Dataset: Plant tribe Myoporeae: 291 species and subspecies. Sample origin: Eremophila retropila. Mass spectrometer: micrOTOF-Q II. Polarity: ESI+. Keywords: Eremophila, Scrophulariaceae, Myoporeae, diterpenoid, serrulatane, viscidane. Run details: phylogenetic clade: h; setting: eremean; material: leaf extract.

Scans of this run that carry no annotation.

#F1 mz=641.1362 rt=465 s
strong (>30%): 177.0539
medium (5-30%): 178.0594 303.0494 321.0945 339.1047
weak (<5%): 304.0472

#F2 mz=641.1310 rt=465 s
strong (>30%): 177.0544
medium (5-30%): 178.0585 303.0480 321.1013 339.1068
weak (<5%): 195.0658

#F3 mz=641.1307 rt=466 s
strong (>30%): 177.0538
medium (5-30%): 178.0577 303.0495 321.0978 339.1160
weak (<5%): 340.1128

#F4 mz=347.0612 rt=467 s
strong (>30%): 286.0447 314.0435 332.0470
medium (5-30%): 173.0987 215.1182 217.0715 229.0802 247.1063 258.0561 297.0452 315.0511 315.0940 333.0544 333.1019

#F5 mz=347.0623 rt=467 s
strong (>30%): 286.0460 314.0396 332.0557 333.0498
medium (5-30%): 193.0969 211.1089 245.1113 258.0523 287.0388 302.0579 315.0552 328.1797 331.0464

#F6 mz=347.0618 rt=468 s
strong (>30%): 286.0459 314.0407 332.0523
medium (5-30%): 258.0555 259.8045 287.0503 315.0396 316.0527 331.0469 333.0553

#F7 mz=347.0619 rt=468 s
strong (>30%): 286.0461 314.0443 332.0515 333.0594
medium (5-30%): 121.0952 213.0985 258.0528 287.0470 315.0476 331.0266

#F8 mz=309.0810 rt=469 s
strong (>30%): 163.0379
medium (5-30%): 81.0854 83.0433 117.0293 118.0410 121.0668 135.0372 145.0270 164.0404 171.0961 213.1750 235.0980

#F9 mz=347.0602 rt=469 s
strong (>30%): 286.0467 314.0446 332.0505
medium (5-30%): 137.0451 167.1608 258.0509 287.0517 315.0404 331.0386 332.1293 333.0603
weak (<5%): 241.0432

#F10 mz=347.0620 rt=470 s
strong (>30%): 286.0460 314.0416 332.0526
medium (5-30%): 85.0650 195.1644 258.0549 258.0974 287.0505 297.0464 297.1011 315.0454 331.0454 333.0567

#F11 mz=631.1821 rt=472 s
strong (>30%): 149.0970 167.1073 303.0522
medium (5-30%): 81.0692 107.0973 121.0992 150.0997 167.1641 168.1057 293.1299 304.0534 305.0814 311.1472 329.1580 330.1621

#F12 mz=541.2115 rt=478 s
strong (>30%): 177.0544 195.0638
medium (5-30%): 93.0697 121.0623 121.1006 149.0597 149.0974 167.0705 167.1050 178.0563 343.1587
weak (<5%): 107.0844 150.0624 196.0681 344.1543

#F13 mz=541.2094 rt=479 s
strong (>30%): 149.0580 177.0548 195.0655
medium (5-30%): 93.0702 121.0707 121.0997 149.0959 167.0709 167.1065 178.0567 196.0678 297.1458 325.1392 326.1487 343.1532 344.1592
weak (<5%): 75.0420 107.0841 150.0827 159.0419 299.1520

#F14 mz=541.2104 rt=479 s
strong (>30%): 177.0548 195.0659
medium (5-30%): 93.0695 121.0989 149.0602 149.1012 167.0698 167.1081 178.0596 196.0715 297.1503 325.1406 343.1531 344.1566
weak (<5%): 107.0925 150.0708 159.0389 279.1823 361.1610

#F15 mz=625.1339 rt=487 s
strong (>30%): 177.0553 287.0562
medium (5-30%): 96.8644 178.0570 288.0620 339.1164 340.1098 445.1543

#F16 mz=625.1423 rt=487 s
strong (>30%): 177.0533 287.0544
medium (5-30%): 178.0580 288.0634 339.1147 340.1094 625.1368
weak (<5%): 145.0291 178.0311 227.1340 460.1322

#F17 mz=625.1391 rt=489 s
strong (>30%): 177.0565 287.0570
medium (5-30%): 178.0542 288.0561 339.1156
weak (<5%): 163.0390 207.0654 289.0550 321.0897 322.0864

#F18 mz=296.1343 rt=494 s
strong (>30%): 97.0291 147.0789 149.0586 215.1095 243.1010
medium (5-30%): 91.0498 107.0498 117.0717 118.0756 121.0660 129.0666 146.0652 159.1167 165.0880 169.1002 170.0688 173.0916 187.1170 197.0971 199.1091 225.0945 244.0981

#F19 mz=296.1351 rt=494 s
strong (>30%): 97.0280 147.0788 149.0599 215.1061 243.1000
medium (5-30%): 91.0555 118.0762 119.0856 121.0634 129.0695 133.0586 146.0723 148.0832 159.1146 165.0942 169.1011 173.0953 187.1118 197.0965 199.1049 201.0881 261.1140

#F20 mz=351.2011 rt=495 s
strong (>30%): 171.0794 173.0971 175.1114 199.1160 213.1276 225.1290
medium (5-30%): 81.0681 95.0865 145.1009 158.0711 159.0831 161.0947 185.0958 197.0972 200.1192 207.1165 211.1101 214.1357 215.1375 226.1320 239.1399 261.1483

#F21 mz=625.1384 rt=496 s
strong (>30%): 177.0551 287.0547
medium (5-30%): 178.0577 288.0589 339.1093
weak (<5%): 145.0268 257.1521 340.1172

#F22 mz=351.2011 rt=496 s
strong (>30%): 159.0793 173.0948 175.1118 199.1127 213.1282 225.1286
medium (5-30%): 81.0700 95.0864 158.0704 161.0943 171.0789 174.1022 185.0929 187.1116 196.0867 197.0979 200.1194 211.1168 214.1314 226.1321 261.1467 281.1865

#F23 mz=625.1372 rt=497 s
strong (>30%): 177.0541 287.0543
medium (5-30%): 178.0584 288.0609 339.1069
weak (<5%): 340.1129

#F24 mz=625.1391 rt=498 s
strong (>30%): 177.0546 287.0552
medium (5-30%): 178.0589 288.0604 339.1068 340.1123
weak (<5%): 145.0291

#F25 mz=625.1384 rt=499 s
strong (>30%): 177.0547 287.0543
medium (5-30%): 178.0587 288.0607 339.1045

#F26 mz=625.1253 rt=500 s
strong (>30%): 177.0547 287.0559
medium (5-30%): 178.0598 288.0579 339.1092 340.1111
weak (<5%): 145.0291

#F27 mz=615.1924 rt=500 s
strong (>30%): 149.0960 167.1064 287.0548 329.1595
medium (5-30%): 81.0697 121.0993 150.0970 288.0597 311.1495 312.1528 330.1617
weak (<5%): 149.1486 255.1127 287.1597

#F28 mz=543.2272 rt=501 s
strong (>30%): 169.1223 177.0534 345.1712
medium (5-30%): 123.1149 149.0665 151.1125 170.1287 178.0574 187.1347 195.0646 327.1579 346.1727 363.1763 364.1799
weak (<5%): 83.0863 175.0392 175.1174 188.0736 196.0697 299.1562 328.1663 345.2982

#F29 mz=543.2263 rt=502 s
strong (>30%): 169.1219 177.0545 345.1674
medium (5-30%): 123.1162 149.0596 167.0690 170.1273 175.0388 178.0574 187.1323 195.0647 327.1608 346.1778 363.1851
weak (<5%): 81.0706 97.0992 159.0428 167.1145 299.1640 364.2326 381.1891

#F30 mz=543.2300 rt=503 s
strong (>30%): 169.1238 177.0546 345.1704
medium (5-30%): 123.1169 149.0597 167.0690 170.1279 178.0583 187.1310 195.0672 327.1624 346.1718 363.1809
weak (<5%): 150.0638 151.1119 175.0625 196.0679 328.1609

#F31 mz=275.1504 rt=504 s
strong (>30%): 213.1247
medium (5-30%): 159.0793 167.0905 171.0789 172.1082 185.0936 187.1092 196.0889 197.0945 198.0945 201.1258 211.1036 214.1284 221.1284 224.1212 239.1428 240.1451
weak (<5%): 81.0683 147.0787 158.0427 205.1228 212.1304

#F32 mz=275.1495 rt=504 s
strong (>30%): 213.1284
medium (5-30%): 67.0535 105.0662 145.0523 147.0786 159.0903 171.0822 172.0876 173.0946 183.0873 185.0943 187.1080 195.0865 197.0993 198.0989 198.1326 199.1080 211.1136 214.1348 224.1242 239.1428 257.1589

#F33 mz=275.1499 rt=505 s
strong (>30%): 213.1283
medium (5-30%): 171.0789 173.0918 184.0937 185.0930 187.1144 197.0981 198.1023 199.1150 201.1261 205.1251 211.1069 212.1174 214.1332 221.1278 239.1425 257.1481
weak (<5%): 159.0799 161.0997 175.1086 183.0821 224.1171

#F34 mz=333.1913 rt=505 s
strong (>30%): 173.0941 213.1272
medium (5-30%): 159.0804 171.0816 174.0967 175.1122 181.1012 183.0737 185.1051 187.1247 197.0971 198.1008 199.1073 201.1251 207.1184 210.0997 211.1087 212.1160 214.1275 224.1183 225.1247 239.1366

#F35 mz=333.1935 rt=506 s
strong (>30%): 173.0975 213.1279 214.1306
medium (5-30%): 69.0688 143.0798 157.0638 159.0825 161.0950 171.0845 175.1171 185.0984 187.1072 197.0947 198.1019 199.1208 201.1243 211.1134 212.1133 224.1216 225.1275 239.1427 240.1449

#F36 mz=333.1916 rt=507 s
strong (>30%): 173.0964 213.1263
medium (5-30%): 159.0817 161.0935 171.0814 175.1114 181.1016 183.0767 183.1127 185.0991 188.0939 197.0990 198.1046 199.1130 207.1160 211.1126 214.1325 215.1254 224.1184 225.1295 227.1479 239.1474

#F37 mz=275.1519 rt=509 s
strong (>30%): 161.0951 197.0940 213.1250
medium (5-30%): 143.0803 159.0820 171.0800 172.0825 173.1094 174.1046 182.0632 183.0794 185.0962 187.1108 195.0765 198.1003 205.1108 211.1088 214.1324 224.1208 227.1434 239.1408 257.1525

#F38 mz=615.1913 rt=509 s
strong (>30%): 149.0949 167.1066 287.0541 329.1566
medium (5-30%): 81.0692 121.1021 168.1128 288.0555 289.0639 293.1375 311.1411
weak (<5%): 99.0475 109.1274 127.0370 312.1509 329.0627 330.1751 419.9507 597.1824 598.2069

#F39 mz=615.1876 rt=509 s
strong (>30%): 81.0698 149.0962 167.1057 287.0537 311.1425
medium (5-30%): 121.1000 150.1004 168.1134 288.0604 293.1345 293.1866 312.1543 329.1580 330.1692
weak (<5%): 69.0340 79.0521 139.1082 140.1130 205.1573 295.1364 569.3262 597.1591

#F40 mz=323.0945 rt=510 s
strong (>30%): 177.0539
medium (5-30%): 99.0425 117.0321 137.0503 145.0280 163.0383 178.0702 204.1212 247.0557

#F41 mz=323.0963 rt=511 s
strong (>30%): 145.0278 177.0546
medium (5-30%): 99.0388 178.0561
weak (<5%): 109.0349 117.0321 146.0389 177.1229

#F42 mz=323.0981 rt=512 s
strong (>30%): 145.0286 177.0551
medium (5-30%): 117.0325 178.0574
weak (<5%): 137.0601 163.0406

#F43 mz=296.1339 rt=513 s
strong (>30%): 91.0545 109.1023 147.0796 243.1018
medium (5-30%): 93.0710 95.0850 97.0286 119.0868 121.0664 121.1006 137.0615 137.0945 143.0823 148.0847 163.0975 165.0942 169.0970 187.1122 197.0944 215.1085 216.1079 261.1203

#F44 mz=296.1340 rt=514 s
strong (>30%): 91.0532 97.0264 109.1013 119.0844 147.0787 165.0913 215.1060 243.1033
medium (5-30%): 93.0732 95.0832 121.1025 137.0611 137.1004 148.0786 149.0618 159.1175 169.1053 187.1112 197.0965 199.1043 216.1154 244.1038

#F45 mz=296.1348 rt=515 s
strong (>30%): 91.0559 119.0853 147.0799 165.0904 215.1077 243.1022
medium (5-30%): 93.0715 95.0851 97.0283 107.0898 109.0648 109.0996 117.0698 148.0842 169.0993 170.1075 187.1053 197.0952 225.0912 244.1012 244.1337 261.1053

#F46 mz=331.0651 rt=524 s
strong (>30%): 316.0580
medium (5-30%): 67.0523 81.0641 83.0500 109.1008 129.0718 163.0700 173.1000 175.0769 185.0941 191.1166 208.0818 226.1173 227.1820 288.1566 317.0567

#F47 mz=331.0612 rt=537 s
strong (>30%): 211.1110 213.1306 242.0589 270.0521 298.0470 316.0580
medium (5-30%): 69.0706 143.0837 157.0674 161.0918 171.0790 173.0908 227.1365 229.1227 241.1089 270.1449 271.0462 286.0382 298.1012 299.0525 315.0541 317.0614

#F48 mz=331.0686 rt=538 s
strong (>30%): 213.1264 242.0574 270.0483 298.0461 299.0459 316.0562
medium (5-30%): 81.0692 109.1067 111.1157 123.0159 171.0789 173.0959 175.0682 187.1121 193.0807 196.1113 201.1131 211.1074 288.1584 315.0445 317.0525 317.0836

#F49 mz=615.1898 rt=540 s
strong (>30%): 121.1012 287.0536
medium (5-30%): 81.0413 85.0278 93.0705 107.0846 122.1076 149.0941 167.1037 241.1285 288.0567 289.1055 311.1519
weak (<5%): 168.1066 329.1843

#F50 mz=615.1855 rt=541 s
strong (>30%): 121.1009 287.0556
medium (5-30%): 75.0352 79.0527 87.0697 93.0714 105.0754 107.0869 139.1072 149.0975 167.1082 239.2250 288.0587 289.0676 311.1481 329.1498
weak (<5%): 95.0794 125.0579

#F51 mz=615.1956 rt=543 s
strong (>30%): 121.1012 287.0552
medium (5-30%): 93.0713 149.0953 163.1150 167.1069 288.0567 311.1481 311.2079 329.1647

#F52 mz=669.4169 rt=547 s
strong (>30%): 281.1893 299.1983 317.2148
medium (5-30%): 109.1010 159.0799 161.0957 173.0938 189.1249 199.1116 211.1165 213.1276 225.1236 226.1201 243.1359 244.1385 261.1503 269.1957 282.1992 300.2043 318.2094
weak (<5%): 231.1406 239.1439

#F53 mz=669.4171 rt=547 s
strong (>30%): 281.1883 299.1986 300.2043 317.2099
medium (5-30%): 159.0781 161.1002 171.0739 185.0974 217.1162 225.1276 241.1611 243.1401 282.1950 301.2091 318.2201
weak (<5%): 160.0802 175.1122 187.1116 189.1285 239.1482 261.1472 269.1825

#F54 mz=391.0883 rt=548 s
strong (>30%): 330.0780 358.0703 376.0806
medium (5-30%): 181.0689 302.0814 303.0793 359.0820 361.0479 375.0742 377.0817
weak (<5%): 140.1087 163.0817 209.0716 259.1312 331.0786 332.0790 333.0595 347.0831 377.2602 378.0876 389.1255

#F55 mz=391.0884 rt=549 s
strong (>30%): 330.0728 358.0643 376.0811
medium (5-30%): 302.0801 331.0782 359.0801 361.0551 375.0742 377.0863
weak (<5%): 181.0460 259.0547 344.0493 347.0716 348.0710 358.1604 378.0733 378.1667

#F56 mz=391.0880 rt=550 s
strong (>30%): 330.0723 358.0665 376.0788
medium (5-30%): 302.0821 331.0847 359.0725 361.0714 375.0684 377.0793 378.0840
weak (<5%): 183.0284 303.0845

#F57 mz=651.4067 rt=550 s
strong (>30%): 281.1924 299.2010 300.2020 317.2105
medium (5-30%): 109.1029 159.0803 173.0963 175.1073 177.0911 185.0974 189.1254 215.1404 217.1103 225.1263 243.1386 244.1357 261.1507 282.1929 318.2136
weak (<5%): 213.1280 226.1293 239.1419

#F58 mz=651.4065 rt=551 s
strong (>30%): 281.1870 299.2002 300.2010 317.2105
medium (5-30%): 109.1025 159.0786 161.0929 173.0963 175.1105 177.0876 185.0920 199.1128 225.1272 226.1302 241.1551 243.1377 244.1391 261.1544 271.2046 282.1913 300.2607 318.2108

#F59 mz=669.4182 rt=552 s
strong (>30%): 281.1891 299.1998 317.2117
medium (5-30%): 159.0825 161.1003 175.1111 189.1273 213.1268 225.1279 243.1384 282.1990 300.2018 318.2159
weak (<5%): 109.1054 123.1115 125.0928 171.0800 199.1111 227.1387

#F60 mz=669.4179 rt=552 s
strong (>30%): 281.1883 299.2010 317.2115
medium (5-30%): 109.1002 159.0786 161.0970 175.1108 185.0910 189.1275 225.1242 243.1354 282.1933 300.2027 318.2155
weak (<5%): 123.1154 171.0822 173.0964 217.1351 239.1437 241.1681 261.1566 300.2560

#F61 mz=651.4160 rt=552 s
strong (>30%): 281.1898 299.2026 317.2084
medium (5-30%): 109.1015 123.1174 159.0831 161.0964 173.1394 177.0799 177.1194 185.0908 189.1253 225.1330 241.1576 243.1360 261.1649 271.2047 282.1978 300.2010 301.2130 318.2148 573.5965

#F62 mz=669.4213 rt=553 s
strong (>30%): 281.1870 299.2012 317.2089
medium (5-30%): 109.1046 159.0800 161.0976 175.1084 189.1255 213.1248 215.1496 225.1249 243.1370 282.1935 300.2053 318.2128
weak (<5%): 123.1157 173.0935 185.0960 201.1276 231.1352 239.1504 261.1560

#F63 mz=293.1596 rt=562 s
strong (>30%): 161.0971
medium (5-30%): 105.0693 119.0860 121.0681 135.1287 147.0797 159.0790 162.1033 173.0957 175.1116 215.1366
weak (<5%): 69.0683 133.1036 135.0830 160.0585 171.0949 187.0683 189.0823 197.1311 209.1643 213.1251 239.1375
